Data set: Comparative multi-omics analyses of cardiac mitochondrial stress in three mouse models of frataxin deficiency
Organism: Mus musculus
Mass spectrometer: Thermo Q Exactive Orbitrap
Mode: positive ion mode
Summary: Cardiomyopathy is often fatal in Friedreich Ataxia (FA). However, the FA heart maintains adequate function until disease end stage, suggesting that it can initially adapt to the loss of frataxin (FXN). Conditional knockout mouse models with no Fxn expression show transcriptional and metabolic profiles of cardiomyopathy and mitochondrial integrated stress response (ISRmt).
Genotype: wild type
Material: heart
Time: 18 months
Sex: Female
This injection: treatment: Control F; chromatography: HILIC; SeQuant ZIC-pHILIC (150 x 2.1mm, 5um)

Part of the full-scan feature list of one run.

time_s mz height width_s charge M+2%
6 158.154 1.0e6 8 - -
8 136.062 3.1e6 18 - -
8 122.081 3.0e6 18 - -
23 81.045 2.0e6 6 - -
24 114.091 1.8e6 12 - -
27 136.062 2.7e6 19 - -
38 83.060 4.7e6 60 - -
38 122.081 2.8e6 19 - -
38 118.086 1.3e6 19 - -
47 114.091 1.7e6 12 - -
49 114.066 3.7e6 17 - -
50 122.081 2.8e6 275 - -
50 136.062 2.8e6 74 - -
50 118.086 1.2e6 32 - -
56 114.091 1.6e6 23 - -
64 171.149 2.9e6 32 - -
76 118.086 1.2e6 6 - -
82 118.086 1.1e6 8 - -
89 81.045 2.0e6 26 - -
94 171.149 2.8e6 34 - -
95 114.091 1.5e6 9 - -
103 114.066 3.1e6 50 - -
103 118.086 1.0e6 20 - -
108 81.045 2.2e6 219 - -
109 83.060 5.9e6 5 - -
111 421.317 3.1e6 10 1 3
112 558.421 2.7e6 12 1 6
113 393.286 6.4e6 12 1 3
113 376.259 2.6e6 12 1 3
113 114.091 1.7e6 54 - -
114 83.060 7.3e6 7 - -
116 500.379 1.4e7 14 1 5
116 505.335 8.5e5 17 1 -
117 442.337 2.5e7 14 1 4
117 425.311 1.3e6 12 1 -
117 440.322 7.1e5 12 1 -
118 83.060 7.8e6 9 - -
119 382.280 8.2e5 14 1 13
121 447.293 2.1e6 15 1 4
121 694.422 5.9e5 17 2 -
121 390.254 5.8e5 12 1 -
122 384.295 1.9e7 12 1 3
122 367.269 5.0e6 12 1 3
122 606.370 1.3e6 20 2 -
122 650.396 1.0e6 17 2 -
122 672.409 8.1e5 16 2 -
122 412.327 7.8e5 14 1 -
122 324.238 7.7e5 11 1 -
123 235.180 9.8e5 12 1 -
124 628.383 1.2e6 20 2 -
126 309.227 8.5e6 11 1 2
126 326.254 5.5e6 10 1 2
126 389.251 2.7e6 12 - -
126 331.209 1.7e6 11 1 -
126 584.357 1.4e6 21 2 -
126 562.344 1.2e6 20 2 -
126 399.246 1.2e6 17 2 -
126 421.259 1.1e6 17 2 -
126 354.285 8.9e5 11 1 -
126 443.273 7.7e5 17 1 -
129 251.185 1.3e7 10 1 1
129 273.167 2.3e6 10 1 -
129 736.432 1.3e6 17 1 -
129 540.330 1.1e6 21 2 -
129 268.212 9.0e5 10 1 -
129 296.243 8.8e5 10 1 -
129 518.318 8.0e5 23 2 -
129 780.459 6.2e5 19 1 -
131 171.149 2.7e6 21 - -
131 648.380 2.5e6 15 1 -
131 123.055 2.3e6 21 - -
131 692.406 2.0e6 15 1 -
131 608.385 1.4e6 14 1 6
131 652.411 8.1e5 14 1 9
131 377.233 6.7e5 17 2 -
131 496.304 6.6e5 20 2 -
132 604.354 2.9e6 14 1 -
132 564.359 2.0e6 13 1 6
133 520.333 2.9e6 13 1 5
134 83.060 7.0e6 14 - -
134 560.328 2.9e6 14 1 -
136 476.307 4.4e6 13 1 4
136 516.302 2.8e6 13 1 -
137 291.199 8.1e5 11 1 -
138 432.280 5.5e6 11 1 3
139 193.144 2.6e6 10 1 -
139 136.062 2.1e6 41 - -
139 472.275 1.9e6 11 1 -
139 210.170 8.2e5 10 1 -
139 215.125 7.8e5 8 1 -
141 388.254 6.9e6 10 1 -
141 393.209 5.3e5 9 1 -
142 428.249 9.8e5 11 1 -
142 349.183 6.1e5 10 1 -
143 83.060 6.8e6 13 - -
143 344.228 6.3e6 10 1 2
143 327.201 9.0e5 10 1 -
144 372.259 6.9e5 10 1 -
146 322.057 6.9e5 10 1 9
148 300.202 4.6e6 10 1 2
148 171.149 2.5e6 9 - -
148 283.175 2.1e6 10 1 2
148 328.233 1.4e6 9 1 -
148 88.076 1.2e6 4 - -
150 305.157 8.7e5 9 1 -
150 162.091 5.7e5 10 1 -
152 83.060 4.7e6 6 - -
155 239.149 3.5e6 9 1 2
155 256.175 2.6e6 9 1 1
155 284.207 2.2e6 9 1 -
155 261.131 1.0e6 9 1 -
156 88.076 2.4e7 10 1 -
156 89.079 1.1e6 10 1 -
157 192.160 2.7e6 12 1 -
162 83.060 5.2e6 19 - -
164 195.123 6.9e6 9 1 1
164 240.181 3.2e6 9 1 -
164 114.066 3.0e6 15 - -
164 217.105 1.9e6 9 1 -
164 212.149 1.2e6 9 1 -
165 316.248 2.0e6 15 1 2
165 114.091 1.7e6 15 - -
165 220.118 6.9e5 9 1 -
169 239.079 7.7e5 8 1 -
169 138.091 6.9e5 10 1 -
169 226.084 6.5e5 8 1 -
169 198.053 5.7e5 8 - -
170 176.128 6.3e5 9 1 -
171 171.149 2.7e6 10 - -
175 90.055 2.0e6 4 - -
175 146.081 1.3e6 8 1 -
176 151.097 2.6e6 6 1 -
176 358.259 1.0e6 8 1 -
176 360.274 7.8e5 8 1 -
176 173.079 6.8e5 6 - -
176 244.191 6.1e5 5 - -
178 288.217 1.1e7 6 1 1
178 168.123 1.0e6 6 1 -
178 131.082 9.1e5 6 1 6
179 83.060 6.1e6 12 - -
179 247.167 3.5e6 9 1 -
179 114.066 3.3e6 54 - -
179 332.243 2.1e6 8 1 2
179 124.087 1.1e6 10 1 -
179 274.201 9.3e5 6 1 -
179 286.201 8.5e5 6 1 -
180 90.055 1.0e7 10 1 -
180 330.227 9.4e5 9 1 -
184 171.149 2.5e6 10 - -
191 298.097 7.7e5 31 1 -
193 114.091 1.6e6 54 - -
197 171.149 2.6e6 17 - -
200 260.186 5.6e6 45 1 1
200 136.062 2.1e6 94 - -
200 338.051 8.4e5 37 - -
201 146.081 6.3e6 5 - -
206 171.149 2.7e6 17 - -
210 123.055 2.7e7 24 1 -
211 158.081 9.3e5 22 1 -
216 146.081 1.8e7 17 1 1
218 153.066 9.7e5 26 1 -
219 147.085 1.2e6 24 - -
229 171.149 2.6e6 16 - -
241 250.093 5.4e5 25 1 -
244 114.066 2.9e6 77 - -
244 176.092 1.2e6 9 - -
251 304.212 8.4e5 45 - -
255 158.081 1.2e6 17 - -
257 176.092 2.3e6 13 - -
260 171.149 2.8e6 38 - -
260 158.081 1.3e6 18 1 -
262 176.092 2.6e6 14 1 -
272 134.081 3.2e6 5 - -
272 144.982 6.0e5 19 1 44
276 246.170 4.1e6 36 1 -
276 247.167 1.4e6 157 - -
276 302.196 6.8e5 41 - -
285 134.081 2.4e7 19 1 1
285 116.071 1.3e6 19 1 -
285 135.084 1.2e6 17 1 -
286 130.159 2.1e6 26 1 -
290 341.174 5.3e5 14 1 -
291 244.154 2.2e6 20 1 -
294 114.091 1.5e6 50 - -
295 257.099 1.4e6 18 1 -
296 235.118 6.2e5 15 1 -
298 217.107 6.7e5 16 1 -
298 252.144 6.5e5 16 1 -
300 208.100 3.6e7 18 1 5
300 240.102 3.2e6 20 1 -
300 230.082 2.5e6 21 1 5
300 126.022 1.4e6 19 - -
300 415.193 1.1e6 13 1 8
300 225.127 7.8e5 16 1 5
301 114.091 1.6e6 11 - -
306 150.113 7.3e6 12 1 -
309 475.197 8.3e5 11 1 -
311 233.157 8.6e6 20 1 1
311 232.142 5.6e5 20 - -
313 114.091 1.6e6 12 - -
